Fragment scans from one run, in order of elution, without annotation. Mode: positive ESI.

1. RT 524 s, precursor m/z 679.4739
mass/charge = 677.469, 537.394, 676.461, 253.070, 540.929, 495.276, 554.413, 181.045, 225.085, 446.044, 677.412, 151.110, 189.054, 209.079, 552.316, 540.388, 133.063, 254.086
Relative = 100.0, 76.7, 66.2, 51.9, 51.1, 50.4, 45.9, 42.1, 42.1, 42.1, 42.1, 40.6, 40.6, 40.6, 40.6, 39.1, 37.6, 37.6

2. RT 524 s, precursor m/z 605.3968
mass/charge = 537.391, 538.403, 603.424, 605.400, 603.389, 539.404, 355.077, 417.219, 518.368, 602.486, 157.077, 331.215, 564.426, 240.115, 568.376, 421.960, 231.182, 533.332
Relative = 100.0, 84.1, 41.0, 39.4, 32.8, 30.6, 30.1, 29.0, 29.0, 26.8, 26.2, 26.2, 25.1, 22.9, 22.9, 22.4, 21.9, 21.9

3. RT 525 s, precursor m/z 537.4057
mass/charge = 370.207, 427.719, 369.205, 161.133, 352.952, 248.206, 145.048, 248.771, 290.059, 509.101, 135.116, 479.344, 401.777, 483.184, 332.411, 182.841, 311.224, 535.406
Relative = 100.0, 43.5, 42.8, 42.1, 41.4, 40.7, 37.9, 37.2, 37.2, 36.6, 35.9, 35.9, 34.5, 34.5, 33.8, 33.1, 33.1, 33.1

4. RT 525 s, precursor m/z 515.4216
mass/charge = 143.017, 89.007, 115.020, 105.002, 133.031, 515.425, 161.031, 57.980, 176.146, 375.231, 137.137, 261.991, 142.125, 327.300, 367.953, 135.112, 162.021, 179.031
Relative = 100.0, 23.1, 19.6, 17.9, 17.9, 16.8, 14.2, 13.1, 12.5, 12.1, 11.9, 11.9, 11.6, 11.6, 10.8, 10.6, 10.1, 9.9

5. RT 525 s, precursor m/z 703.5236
mass/charge = 591.389, 592.393, 479.260, 480.268, 700.965, 367.131, 93.987, 203.071, 665.357, 684.933, 350.146, 122.097, 423.202, 608.720, 152.004, 640.422, 411.804, 567.033
Relative = 100.0, 54.0, 52.2, 30.6, 20.2, 18.9, 16.8, 15.7, 14.9, 13.6, 13.3, 13.0, 13.0, 13.0, 12.8, 12.5, 12.2, 12.2

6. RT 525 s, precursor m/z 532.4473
mass/charge = 143.017, 105.001, 115.020, 230.785, 106.000, 223.139, 128.901, 96.075, 144.022, 270.163, 291.158, 529.313, 459.254, 121.106, 133.034, 231.202, 343.323, 116.022
Relative = 100.0, 59.3, 43.7, 37.7, 34.1, 34.1, 32.9, 31.7, 30.5, 30.5, 29.9, 29.9, 29.3, 28.7, 28.1, 28.1, 28.1, 27.0

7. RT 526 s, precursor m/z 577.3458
mass/charge = 240.960, 409.150, 242.956, 243.966, 186.944, 168.936, 224.948, 333.962, 215.246, 222.957, 143.905, 313.200, 410.136, 144.015, 575.033, 168.957, 314.342, 430.266
Relative = 100.0, 52.4, 46.5, 34.3, 32.1, 30.6, 29.2, 22.1, 17.7, 17.7, 17.3, 17.3, 17.3, 17.0, 17.0, 16.6, 16.2, 16.2

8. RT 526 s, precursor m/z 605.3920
mass/charge = 537.388, 538.397, 603.409, 545.363, 137.134, 563.423, 552.296, 603.342, 206.012, 61.932, 421.207, 559.391, 253.068, 533.327, 539.402, 602.558, 281.054, 539.371
Relative = 100.0, 56.9, 49.0, 34.4, 33.8, 33.8, 31.1, 30.5, 29.8, 28.5, 28.5, 27.8, 27.1, 27.1, 27.1, 25.2, 24.5, 24.5

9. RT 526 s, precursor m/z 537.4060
mass/charge = 369.203, 370.211, 446.720, 487.374, 299.807, 369.929, 217.800, 535.268, 382.241, 457.754, 402.899, 439.969, 487.682, 499.447, 504.330, 148.848, 282.998, 493.209
Relative = 100.0, 24.9, 16.1, 16.1, 14.8, 14.8, 14.5, 14.5, 13.8, 13.8, 13.5, 13.5, 13.5, 13.5, 13.5, 13.2, 13.2, 13.2

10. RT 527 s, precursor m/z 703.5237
mass/charge = 591.380, 479.259, 592.384, 367.128, 593.397, 480.277, 701.434, 535.319, 263.136, 537.393, 97.105, 222.180, 663.492, 683.127, 480.238, 368.149, 461.246, 198.130
Relative = 100.0, 40.0, 36.0, 26.9, 26.9, 24.4, 23.6, 22.6, 21.8, 21.8, 21.1, 20.0, 20.0, 20.0, 19.3, 18.5, 17.8, 17.5

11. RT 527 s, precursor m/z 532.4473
mass/charge = 143.017, 105.001, 115.019, 161.024, 78.971, 529.409, 144.023, 71.016, 317.164, 70.066, 84.867, 106.021, 46.941, 145.013, 163.145, 471.404, 156.140, 378.236
Relative = 100.0, 43.0, 38.5, 31.4, 22.5, 22.0, 21.5, 13.7, 13.7, 13.5, 12.5, 12.1, 11.6, 11.6, 11.3, 11.1, 10.9, 10.9

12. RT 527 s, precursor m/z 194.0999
mass/charge = 153.079, 165.068, 47.964, 192.077, 128.060, 136.076, 109.074, 105.076, 151.055, 152.066, 191.070, 179.082, 149.116, 154.068, 126.041, 178.066, 129.069, 168.078
Relative = 100.0, 92.3, 69.2, 68.1, 61.5, 60.4, 50.5, 49.4, 49.4, 49.4, 49.4, 48.3, 46.2, 41.8, 40.6, 40.6, 39.6, 39.6

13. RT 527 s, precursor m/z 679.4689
mass/charge = 253.071, 235.065, 677.450, 163.075, 495.276, 511.252, 209.084, 623.386, 115.895, 551.352, 117.141, 181.051, 457.375, 676.504, 128.888, 162.064, 512.271, 591.369
Relative = 100.0, 84.5, 68.4, 49.0, 46.4, 43.9, 39.3, 38.1, 35.5, 35.5, 32.9, 32.9, 32.9, 32.9, 31.6, 31.0, 31.0, 31.0

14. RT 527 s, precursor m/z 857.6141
mass/charge = 755.494, 756.498, 145.008, 194.095, 727.492, 171.150, 834.496, 413.248, 511.286, 177.149, 522.954, 759.117, 853.060, 670.962, 758.521, 117.091, 175.141, 243.153
Relative = 100.0, 97.7, 64.4, 62.0, 55.0, 49.6, 41.1, 39.5, 38.8, 38.0, 38.0, 38.0, 38.0, 37.2, 37.2, 36.4, 36.4, 35.7

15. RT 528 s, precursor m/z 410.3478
mass/charge = 163.147, 107.088, 164.150, 121.101, 219.188, 60.987, 125.829, 159.033, 341.685, 122.107, 146.088, 282.182, 350.407, 162.919, 108.085, 183.084, 113.924, 165.150
Relative = 100.0, 80.4, 24.0, 19.3, 19.3, 17.2, 17.2, 17.2, 16.9, 15.9, 15.9, 14.9, 14.9, 14.2, 13.9, 13.9, 13.2, 13.2

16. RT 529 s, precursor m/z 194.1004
mass/charge = 152.060, 102.965, 177.064, 121.963, 154.063, 116.122, 192.078, 165.074, 92.050, 149.119, 153.069, 176.067, 147.920, 159.104, 178.064, 166.066, 169.063, 153.158
Relative = 100.0, 43.3, 43.3, 38.3, 35.5, 34.8, 32.6, 31.9, 31.2, 30.5, 29.8, 28.4, 27.7, 26.3, 26.3, 25.5, 24.8, 22.7

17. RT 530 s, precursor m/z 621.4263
mass/charge = 240.959, 242.957, 579.325, 578.336, 577.331, 409.145, 411.141, 580.333, 222.954, 142.945, 412.138, 511.275, 241.959, 188.948, 619.407, 410.149, 399.142, 244.952
Relative = 100.0, 78.2, 48.5, 42.8, 34.2, 27.1, 22.0, 21.4, 17.9, 15.9, 15.1, 15.1, 14.9, 14.5, 14.0, 13.8, 13.6, 13.4

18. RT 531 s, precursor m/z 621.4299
mass/charge = 240.956, 242.956, 578.335, 577.330, 411.143, 241.957, 579.337, 222.945, 580.318, 186.950, 170.935, 619.329, 479.850, 224.944, 243.957, 409.148, 579.226, 175.012
Relative = 100.0, 84.8, 37.0, 33.0, 32.5, 28.8, 28.0, 22.0, 21.0, 19.5, 17.5, 16.2, 16.0, 15.5, 15.2, 14.7, 14.7, 13.7

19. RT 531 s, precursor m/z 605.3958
mass/charge = 603.410, 537.387, 538.391, 539.389, 550.491, 421.767, 481.417, 166.105, 189.133, 178.997, 384.912, 497.257, 540.438, 204.139, 207.070, 271.106, 350.269, 396.247
Relative = 100.0, 91.2, 71.3, 46.9, 43.1, 34.4, 34.4, 32.5, 29.4, 27.5, 27.5, 27.5, 26.9, 26.3, 25.6, 25.6, 25.6, 25.6

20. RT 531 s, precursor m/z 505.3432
mass/charge = 202.168, 390.480, 51.930, 464.399, 403.211, 375.227, 107.089, 157.109, 503.417, 128.065, 175.152, 249.154, 316.180, 231.999, 281.293, 331.262, 503.322, 121.099
Relative = 100.0, 98.2, 96.5, 82.5, 80.7, 78.9, 77.2, 77.2, 75.4, 73.7, 71.9, 70.1, 70.1, 66.6, 66.6, 64.9, 61.4, 59.6

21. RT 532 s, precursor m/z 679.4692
mass/charge = 679.462, 677.443, 163.073, 511.245, 677.953, 495.268, 654.287, 181.049, 117.091, 383.137, 537.387, 539.305, 579.379, 417.385, 505.300, 163.138, 656.508, 660.425
Relative = 100.0, 28.1, 25.9, 17.6, 16.7, 16.4, 15.7, 15.1, 14.5, 14.5, 14.5, 14.2, 13.9, 13.6, 13.6, 13.3, 13.3, 13.3

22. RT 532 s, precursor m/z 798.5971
mass/charge = 575.318, 543.366, 751.360, 136.114, 537.403, 796.545, 462.193, 223.157, 686.457, 447.242, 511.173, 544.375, 402.224, 209.152, 574.333, 796.791, 444.189, 353.188
Relative = 100.0, 97.6, 93.9, 91.5, 86.6, 78.1, 73.2, 70.7, 70.7, 67.1, 67.1, 67.1, 64.6, 63.4, 63.4, 63.4, 62.2, 61.0

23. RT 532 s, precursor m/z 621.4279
mass/charge = 240.958, 242.955, 409.141, 411.143, 578.329, 579.328, 580.338, 244.956, 168.937, 170.939, 577.337, 537.385, 243.958, 410.145, 580.463, 619.415, 135.096, 243.258
Relative = 100.0, 91.4, 41.5, 32.9, 28.9, 27.2, 26.8, 23.6, 21.7, 21.1, 18.1, 16.9, 15.6, 15.0, 14.8, 11.6, 11.0, 11.0

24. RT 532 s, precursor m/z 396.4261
mass/charge = 396.422, 285.293, 340.354, 130.159, 230.145, 116.101, 126.128, 234.961, 204.182, 376.257, 158.096, 311.227, 282.175, 393.372, 167.218, 299.276, 394.221, 260.242
Relative = 100.0, 36.4, 25.8, 25.3, 24.9, 23.5, 23.0, 21.7, 21.2, 20.3, 18.9, 18.0, 17.5, 17.5, 17.1, 17.1, 17.1, 16.6

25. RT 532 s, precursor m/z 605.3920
mass/charge = 537.391, 538.414, 603.453, 122.091, 366.073, 163.153, 92.971, 562.380, 601.509, 602.593, 248.169, 328.158, 581.216, 161.136, 369.203, 495.262, 95.084, 561.421
Relative = 100.0, 46.9, 20.4, 19.0, 19.0, 18.6, 17.9, 17.2, 16.5, 16.5, 16.1, 16.1, 15.8, 15.1, 14.7, 14.7, 14.3, 14.3

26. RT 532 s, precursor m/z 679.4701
mass/charge = 679.461, 511.273, 495.242, 677.444, 235.071, 537.392, 181.083, 567.330, 598.194, 192.073, 539.259, 596.861, 189.051, 509.312, 677.313, 124.060, 327.174, 340.361
Relative = 100.0, 27.9, 24.7, 20.6, 16.8, 16.5, 16.1, 14.9, 14.9, 14.6, 13.9, 13.6, 13.3, 13.3, 13.3, 13.0, 13.0, 13.0

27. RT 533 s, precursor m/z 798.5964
mass/charge = 795.534, 686.507, 575.355, 122.101, 796.521, 556.320, 687.462, 686.456, 232.964, 543.368, 546.023, 612.443, 303.090, 136.113, 574.325, 534.339, 545.363, 653.890
Relative = 100.0, 68.4, 67.5, 63.1, 62.3, 60.5, 58.8, 55.3, 53.5, 52.6, 48.2, 48.2, 44.7, 43.8, 43.8, 42.1, 41.2, 40.3

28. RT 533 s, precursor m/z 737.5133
mass/charge = 158.958, 423.261, 734.976, 676.464, 97.066, 692.465, 735.476, 247.094, 672.113, 157.106, 622.408, 734.560, 735.165, 59.017, 155.926, 735.116, 735.580, 716.745
Relative = 100.0, 70.1, 67.0, 59.8, 55.6, 54.6, 53.6, 52.5, 52.5, 51.5, 51.5, 51.5, 51.5, 48.4, 47.4, 46.4, 46.4, 45.3

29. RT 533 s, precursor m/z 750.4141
mass/charge = 709.376, 710.385, 711.375, 712.371, 693.363, 495.213, 653.333, 117.087, 487.159, 598.262, 493.326, 682.794, 489.820, 666.793, 695.359, 285.269, 403.203, 438.280
Relative = 100.0, 72.7, 54.5, 26.5, 16.5, 12.2, 12.0, 11.8, 11.4, 10.6, 10.4, 10.4, 10.2, 10.2, 10.2, 10.0, 10.0, 10.0

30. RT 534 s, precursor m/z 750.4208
mass/charge = 709.380, 710.378, 711.378, 693.350, 694.343, 712.380, 695.361, 696.363, 710.716, 596.502, 655.313, 253.075, 693.110, 553.364, 747.254, 331.161, 454.965, 748.011
Relative = 100.0, 59.5, 55.3, 24.4, 21.0, 16.4, 15.9, 13.6, 11.8, 11.7, 11.1, 9.7, 9.5, 9.4, 9.4, 9.2, 9.2, 9.0

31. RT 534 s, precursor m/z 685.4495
mass/charge = 226.068, 158.966, 341.255, 630.369, 310.165, 537.404, 171.093, 228.072, 194.194, 493.108, 683.545, 657.442, 485.307, 541.503, 117.092, 124.114, 131.071, 240.112
Relative = 100.0, 46.2, 45.3, 45.3, 43.6, 42.7, 41.9, 41.9, 41.0, 40.2, 39.3, 38.5, 35.9, 35.9, 35.0, 34.2, 34.2, 34.2

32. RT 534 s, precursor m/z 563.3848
mass/charge = 563.378, 561.380, 310.307, 560.372, 134.094, 174.160, 507.038, 260.200, 542.328, 357.131, 109.105, 222.118, 287.232, 122.100, 213.067, 414.163, 282.289, 415.022
Relative = 100.0, 26.0, 22.2, 17.4, 13.2, 12.6, 11.7, 11.2, 11.2, 10.8, 10.4, 10.4, 10.1, 9.9, 9.9, 9.9, 9.3, 9.3

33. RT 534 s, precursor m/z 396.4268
mass/charge = 255.204, 230.160, 340.321, 95.086, 120.080, 341.358, 227.132, 340.358, 394.135, 185.117, 188.135, 174.129, 212.113, 265.891, 172.115, 273.207, 394.350, 136.932
Relative = 100.0, 92.9, 89.3, 85.7, 85.7, 84.0, 80.4, 80.4, 78.6, 76.8, 76.8, 73.2, 73.2, 67.9, 66.1, 66.1, 66.1, 62.5

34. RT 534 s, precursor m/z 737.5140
mass/charge = 737.505, 735.510, 735.522, 203.145, 316.294, 408.263, 735.468, 206.101, 122.093, 227.201, 434.505, 151.039, 357.887, 699.412, 345.148, 537.383, 292.234, 397.437
Relative = 100.0, 18.7, 17.7, 15.6, 15.3, 14.8, 14.6, 13.8, 13.5, 13.5, 13.5, 13.2, 13.0, 13.0, 12.7, 12.7, 12.5, 12.5

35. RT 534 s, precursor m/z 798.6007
mass/charge = 795.526, 574.346, 787.526, 215.158, 658.417, 782.769, 774.184, 544.383, 796.528, 444.200, 796.814, 481.286, 686.474, 423.781, 767.503, 219.177, 778.288, 458.172
Relative = 100.0, 58.4, 54.0, 52.2, 51.3, 50.4, 48.7, 47.8, 46.9, 45.1, 45.1, 43.4, 41.6, 40.7, 40.7, 39.8, 39.8, 38.9

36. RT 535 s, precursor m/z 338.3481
mass/charge = 173.051, 191.174, 223.062, 158.161, 135.114, 266.186, 320.334, 233.113, 130.125, 196.107, 226.125, 105.068, 128.104, 280.182, 273.207, 98.114, 111.082, 322.335
Relative = 100.0, 100.0, 98.1, 94.2, 90.4, 90.4, 90.4, 88.5, 86.5, 86.5, 86.5, 84.6, 84.6, 84.6, 82.7, 80.8, 80.8, 80.8

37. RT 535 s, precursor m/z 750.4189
mass/charge = 709.376, 711.377, 710.376, 693.349, 694.358, 712.372, 695.350, 471.160, 487.179, 396.251, 537.399, 653.326, 655.316, 174.836, 281.059, 495.824, 532.367, 554.876
Relative = 100.0, 61.5, 59.4, 28.9, 20.6, 17.1, 14.1, 13.5, 12.5, 9.7, 9.5, 9.5, 9.5, 9.1, 8.2, 8.0, 7.8, 7.7

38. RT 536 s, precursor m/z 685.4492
mass/charge = 683.431, 424.203, 299.063, 101.060, 664.102, 516.592, 545.335, 218.911, 285.003, 249.119, 278.924, 122.104, 252.881, 657.441, 682.737, 683.358, 463.392, 576.661
Relative = 100.0, 97.6, 73.2, 69.5, 64.7, 62.2, 62.2, 61.0, 61.0, 59.8, 59.8, 58.5, 58.5, 56.1, 56.1, 56.1, 54.9, 54.9

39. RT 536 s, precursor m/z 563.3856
mass/charge = 561.387, 389.289, 158.963, 311.322, 561.176, 121.101, 226.942, 259.821, 525.403, 270.310, 551.403, 560.582, 561.301, 561.502, 272.158, 550.987, 267.041, 310.325
Relative = 100.0, 60.8, 55.4, 52.1, 51.1, 47.8, 47.8, 46.7, 46.7, 44.6, 44.6, 44.6, 44.6, 44.6, 42.4, 42.4, 41.3, 41.3

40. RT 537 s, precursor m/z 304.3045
mass/charge = 212.239, 213.240, 91.054, 304.308, 117.061, 91.073, 148.118, 147.088, 145.089, 120.078, 260.126, 284.017, 302.155, 147.146, 158.098, 188.140, 274.165, 168.078
Relative = 100.0, 40.0, 34.9, 26.0, 23.4, 22.6, 20.8, 20.4, 19.2, 18.3, 18.3, 18.3, 17.9, 16.2, 16.2, 16.2, 16.2, 14.9

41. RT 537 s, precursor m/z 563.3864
mass/charge = 561.385, 289.161, 323.097, 226.944, 116.911, 200.908, 203.074, 308.271, 457.362, 171.061, 208.125, 129.986, 252.179, 310.322, 422.368, 525.404, 170.053, 216.917
Relative = 100.0, 70.6, 68.2, 57.7, 56.5, 56.5, 56.5, 54.1, 52.9, 51.8, 51.8, 50.6, 49.4, 49.4, 48.2, 48.2, 47.0, 47.0

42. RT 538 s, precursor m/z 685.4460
mass/charge = 683.435, 551.338, 630.383, 101.056, 379.755, 681.941, 637.403, 279.170, 435.264, 90.978, 682.789, 683.504, 644.377, 229.074, 200.102, 497.273, 623.754, 682.096
Relative = 100.0, 38.2, 37.0, 33.9, 32.7, 32.7, 32.1, 31.5, 31.5, 30.9, 30.9, 30.9, 30.3, 29.7, 29.1, 29.1, 29.1, 29.1

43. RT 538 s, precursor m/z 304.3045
mass/charge = 212.237, 91.054, 213.237, 158.973, 301.194, 92.057, 234.214, 262.098, 192.100, 246.100, 147.105, 174.086, 244.203, 135.089, 113.044, 194.117, 232.096, 291.179
Relative = 100.0, 27.1, 26.1, 19.7, 17.3, 16.6, 16.3, 15.3, 14.9, 14.9, 14.2, 14.2, 13.9, 13.6, 12.5, 11.9, 11.2, 11.2

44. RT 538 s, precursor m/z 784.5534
mass/charge = 122.097, 124.086, 782.278, 107.073, 495.275, 123.096, 663.476, 226.950, 297.115, 92.052, 438.292, 567.849, 782.011, 551.326, 726.336, 384.143, 663.408, 361.011
Relative = 100.0, 13.0, 12.9, 11.3, 11.0, 9.4, 8.9, 8.8, 6.7, 6.3, 6.3, 5.8, 5.8, 5.7, 5.5, 5.3, 5.3, 5.1

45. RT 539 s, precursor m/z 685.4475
mass/charge = 682.498, 441.214, 683.438, 496.280, 383.148, 682.109, 497.268, 503.030, 288.151, 250.980, 454.884, 130.162, 176.953, 388.752, 683.221, 189.111, 226.988, 400.255
Relative = 100.0, 86.7, 80.9, 76.2, 72.4, 69.5, 66.6, 64.8, 61.0, 57.2, 56.2, 53.3, 53.3, 51.4, 51.4, 50.5, 49.5, 49.5

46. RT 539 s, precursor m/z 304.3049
mass/charge = 212.237, 91.056, 94.937, 92.057, 160.112, 185.122, 204.122, 115.080, 150.094, 200.102, 91.113, 241.229, 204.171, 213.230, 216.925, 289.165, 173.114, 275.167
Relative = 100.0, 32.6, 22.9, 19.5, 19.5, 18.6, 18.6, 17.8, 17.8, 17.8, 17.4, 17.4, 16.9, 16.9, 16.1, 16.1, 15.7, 15.7

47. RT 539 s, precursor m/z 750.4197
mass/charge = 709.380, 710.384, 711.376, 693.354, 712.383, 685.440, 694.354, 695.345, 631.422, 653.317, 387.205, 713.375, 654.309, 686.437, 696.357, 490.184, 637.269, 335.065
Relative = 100.0, 63.3, 58.4, 30.3, 19.3, 19.0, 17.7, 11.7, 9.2, 9.2, 7.9, 7.8, 7.8, 7.2, 7.2, 5.1, 5.1, 5.0

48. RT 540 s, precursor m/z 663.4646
mass/charge = 495.264, 439.204, 551.330, 383.138, 496.263, 552.329, 327.079, 497.273, 661.452, 384.142, 607.389, 328.085, 440.201, 307.115, 145.087, 252.883, 251.056, 226.946
Relative = 100.0, 63.3, 52.7, 46.9, 41.7, 27.5, 22.6, 21.9, 21.2, 17.0, 16.7, 13.7, 13.6, 11.3, 10.4, 10.3, 10.1, 9.2

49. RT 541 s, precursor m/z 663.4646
mass/charge = 495.265, 439.199, 383.141, 551.329, 496.269, 440.210, 327.080, 384.142, 251.048, 608.396, 552.331, 607.377, 551.388, 441.200, 497.271, 591.395, 147.117, 496.322
Relative = 100.0, 54.3, 52.9, 42.9, 39.1, 23.1, 18.4, 17.7, 16.6, 13.2, 12.9, 12.8, 12.1, 10.7, 9.4, 8.3, 8.2, 8.1

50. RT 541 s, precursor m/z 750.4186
mass/charge = 709.379, 711.384, 710.379, 685.435, 693.342, 712.378, 686.440, 713.376, 695.352, 631.428, 653.310, 489.187, 694.353, 491.197, 521.227, 441.284, 681.980, 147.113
Relative = 100.0, 67.6, 39.9, 24.0, 22.0, 18.9, 12.9, 10.8, 8.8, 8.3, 7.2, 6.4, 5.9, 5.6, 5.5, 4.6, 4.5, 4.4

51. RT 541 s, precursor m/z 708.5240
mass/charge = 495.268, 607.389, 552.332, 439.199, 664.457, 440.198, 551.327, 383.142, 608.392, 691.729, 669.467, 496.271, 553.327, 265.968, 384.138, 245.112, 663.446, 705.484
Relative = 100.0, 69.2, 52.3, 46.5, 39.6, 36.3, 35.2, 33.0, 32.1, 21.9, 21.3, 21.1, 19.9, 19.7, 19.1, 16.6, 16.6, 15.5

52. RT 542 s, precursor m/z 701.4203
mass/charge = 226.952, 701.426, 173.072, 321.237, 373.149, 443.312, 115.072, 326.319, 658.449, 455.340, 699.563, 500.334, 409.261, 481.960, 698.496, 362.909, 366.116, 129.989
Relative = 100.0, 93.3, 45.8, 41.7, 41.7, 41.7, 40.8, 40.0, 40.0, 39.2, 39.2, 38.3, 37.5, 37.5, 37.5, 36.7, 36.7, 35.0

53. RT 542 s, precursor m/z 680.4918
mass/charge = 495.264, 439.203, 551.329, 607.392, 496.268, 383.138, 440.203, 552.332, 608.394, 664.456, 327.076, 663.454, 553.325, 384.145, 609.396, 363.165, 497.265, 328.079
Relative = 100.0, 69.6, 67.7, 38.9, 36.9, 33.4, 27.6, 25.4, 25.2, 11.7, 11.5, 8.1, 8.1, 7.4, 7.0, 6.1, 5.4, 4.6

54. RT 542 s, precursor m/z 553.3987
mass/charge = 313.180, 314.182, 550.617, 553.393, 312.173, 551.320, 551.421, 315.182, 551.364, 296.261, 237.270, 249.789, 527.543, 298.349, 309.247, 191.183, 291.196, 219.082
Relative = 100.0, 19.3, 12.7, 12.7, 8.1, 6.0, 6.0, 5.8, 5.7, 4.5, 4.0, 4.0, 4.0, 3.9, 3.9, 3.8, 3.7, 3.6

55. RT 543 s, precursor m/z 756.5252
mass/charge = 685.433, 712.379, 686.432, 94.067, 687.431, 713.366, 711.381, 226.953, 497.278, 249.289, 756.515, 108.082, 728.457, 216.921, 524.849, 547.331, 706.800, 424.749
Relative = 100.0, 67.1, 63.9, 46.7, 32.9, 29.2, 27.3, 12.8, 12.8, 11.8, 11.4, 11.2, 11.0, 10.8, 10.8, 10.8, 10.8, 10.6

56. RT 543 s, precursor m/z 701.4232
mass/charge = 226.949, 701.422, 158.961, 698.467, 686.417, 362.927, 699.004, 423.200, 699.488, 208.916, 461.265, 697.729, 351.985, 672.769, 669.319, 669.953, 222.118, 670.963
Relative = 100.0, 70.2, 36.3, 33.1, 26.1, 25.3, 25.3, 24.5, 24.5, 22.9, 22.9, 22.4, 22.0, 20.4, 20.0, 19.6, 19.2, 19.2

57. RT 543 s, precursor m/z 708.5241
mass/charge = 495.263, 439.201, 551.324, 607.390, 496.274, 552.335, 608.395, 383.139, 663.452, 664.454, 705.510, 440.214, 669.855, 669.427, 441.211, 687.468, 266.953, 497.286
Relative = 100.0, 86.0, 58.9, 46.3, 38.7, 33.5, 32.8, 31.1, 21.6, 20.0, 18.1, 15.0, 14.7, 13.5, 13.3, 13.3, 13.1, 12.4

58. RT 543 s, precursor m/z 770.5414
mass/charge = 108.081, 226.950, 109.080, 685.435, 158.969, 438.282, 685.416, 439.185, 767.492, 767.768, 488.891, 531.344, 288.134, 551.327, 307.095, 545.838, 686.438, 753.335
Relative = 100.0, 15.2, 11.9, 9.5, 9.1, 7.6, 7.0, 6.6, 5.9, 5.7, 5.4, 5.4, 5.2, 5.2, 4.7, 4.7, 4.7, 4.7

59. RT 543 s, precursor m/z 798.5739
mass/charge = 136.113, 137.108, 226.949, 134.094, 133.071, 136.081, 795.521, 130.066, 795.542, 798.582, 607.401, 495.306, 93.044, 228.957, 736.477, 136.023, 106.070, 400.765
Relative = 100.0, 52.5, 13.5, 11.7, 11.2, 10.9, 10.4, 10.1, 10.1, 10.0, 9.8, 8.9, 8.7, 8.6, 8.4, 8.3, 7.8, 7.8

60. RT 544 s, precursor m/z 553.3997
mass/charge = 313.180, 314.186, 315.183, 129.986, 551.340, 550.418, 312.169, 342.137, 551.369, 109.105, 312.733, 226.170, 313.285, 264.198, 283.849, 330.169, 198.111, 263.195
Relative = 100.0, 34.3, 15.6, 12.9, 12.6, 10.9, 9.3, 9.3, 7.0, 6.6, 6.6, 6.3, 6.3, 6.2, 5.9, 5.9, 5.8, 5.8

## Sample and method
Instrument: maXis
Preparation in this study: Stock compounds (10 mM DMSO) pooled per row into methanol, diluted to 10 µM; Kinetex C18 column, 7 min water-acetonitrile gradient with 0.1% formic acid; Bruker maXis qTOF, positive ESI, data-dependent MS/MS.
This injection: run type: standard; dose: 10 µM; extract: methanol
Title: NIH Pharmacologically Active Library
Repository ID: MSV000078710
